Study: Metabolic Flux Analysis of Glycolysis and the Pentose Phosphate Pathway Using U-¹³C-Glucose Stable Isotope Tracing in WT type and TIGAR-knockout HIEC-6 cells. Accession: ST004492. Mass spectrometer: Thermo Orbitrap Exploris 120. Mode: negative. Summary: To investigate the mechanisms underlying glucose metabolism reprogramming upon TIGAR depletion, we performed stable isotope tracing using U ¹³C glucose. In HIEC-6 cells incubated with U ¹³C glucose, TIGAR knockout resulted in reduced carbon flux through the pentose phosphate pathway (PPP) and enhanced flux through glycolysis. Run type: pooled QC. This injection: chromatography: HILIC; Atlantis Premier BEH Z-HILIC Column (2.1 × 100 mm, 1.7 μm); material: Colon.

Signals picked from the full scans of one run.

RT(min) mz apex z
1.37 111.0200 1.2e5 -
1.38 279.0389 4.2e5 1
1.38 85.0043 2.6e5 -
1.38 112.0516 2.1e5 -
1.39 200.0564 1.9e5 -
1.40 135.0312 9.3e5 1
1.40 118.9268 1.6e5 -
1.40 251.9698 1.3e5 -
1.41 87.0451 1.8e5 -
1.42 143.0713 1.7e5 -
1.43 121.0295 1.1e6 1
1.43 112.0516 5.5e5 1
1.43 114.9345 2.4e5 -
1.44 120.0315 3.7e5 1
1.44 99.9257 1.5e5 -
1.44 172.9579 2.8e5 -
1.44 192.0666 2.7e5 -
1.44 190.0370 1.5e5 -
1.46 120.0315 3.7e5 -
1.47 131.0714 2.5e5 -
1.47 211.9291 1.7e5 -
1.48 110.9757 2.5e5 -
1.48 271.9404 2.9e5 -
1.48 119.9470 2.1e5 -
1.49 116.9725 1.4e5 -
1.51 119.9470 2.1e5 -
1.52 234.9913 2.6e5 -
1.52 195.0874 1.3e5 -
1.52 143.9914 1.2e5 -
1.52 141.0169 7.7e5 -
1.52 118.9269 1.2e5 -
1.54 209.0455 6.7e5 1
1.54 229.9298 3.2e5 -
1.54 211.9193 1.5e5 -
1.54 168.8362 1.5e5 -
1.55 220.0649 2.6e5 1
1.55 170.8332 1.9e5 -
1.55 218.9582 1.2e5 -
1.56 208.1190 2.9e5 1
1.56 112.0516 2.2e5 -
1.57 219.8753 4.1e5 -
1.57 222.9522 1.2e5 -
1.58 93.0206 8.7e5 -
1.58 84.9906 4.1e5 -
1.58 160.0376 2.7e5 -
1.58 135.0424 2.5e5 -
1.58 161.0217 2.4e5 -
1.58 96.0203 2.0e5 -
1.58 146.0346 1.9e5 -
1.58 118.0159 1.4e5 -
1.59 235.8439 3.1e5 -
1.59 332.8953 1.2e5 -
1.59 201.0709 9.2e5 -
1.59 316.9212 2.1e5 -
1.59 571.8544 1.8e5 -
1.59 456.8392 1.6e5 -
1.59 162.9137 1.5e5 -
1.59 603.8022 1.4e5 -
1.59 240.9023 1.3e5 -
1.59 286.8840 1.3e5 -
1.60 161.9136 1.0e6 -
1.60 231.9435 6.0e5 -
1.60 201.9061 5.1e5 -
1.60 401.8986 4.8e5 -
1.60 417.8725 3.7e5 -
1.60 115.9207 3.2e5 -
1.60 502.8505 2.4e5 -
1.60 371.8611 1.8e5 -
1.60 518.8242 1.7e5 -
1.60 162.9398 1.6e5 -
1.60 280.8667 1.5e5 -
1.61 334.9779 4.8e5 -
1.61 587.8279 3.0e5 -
1.61 73.0295 2.9e5 -
1.61 486.8766 2.0e5 -
1.61 336.9733 1.6e5 -
1.61 237.8396 1.3e5 -
1.62 241.9226 1.9e5 -
1.62 216.8803 5.1e5 -
1.62 125.8924 3.6e5 -
1.62 218.8764 3.1e5 -
1.62 240.9249 3.1e5 -
1.62 335.9753 1.6e5 -
1.62 242.9203 1.3e5 -
1.63 217.8782 1.1e6 -
1.63 173.8824 5.6e5 -
1.63 127.8895 1.2e5 -
1.64 144.8663 4.1e5 -
1.64 190.8592 3.9e5 -
1.64 146.8634 2.7e5 -
1.64 192.8562 2.1e5 -
1.66 158.0822 1.3e5 -
1.66 134.8946 9.7e5 -
1.66 85.0294 2.3e5 -
1.66 211.9193 1.5e5 -
1.66 135.8948 1.2e5 -
1.67 119.9470 2.1e5 -
1.67 289.8966 1.3e5 -
1.68 117.9287 4.0e5 1
1.69 85.0295 3.7e5 -
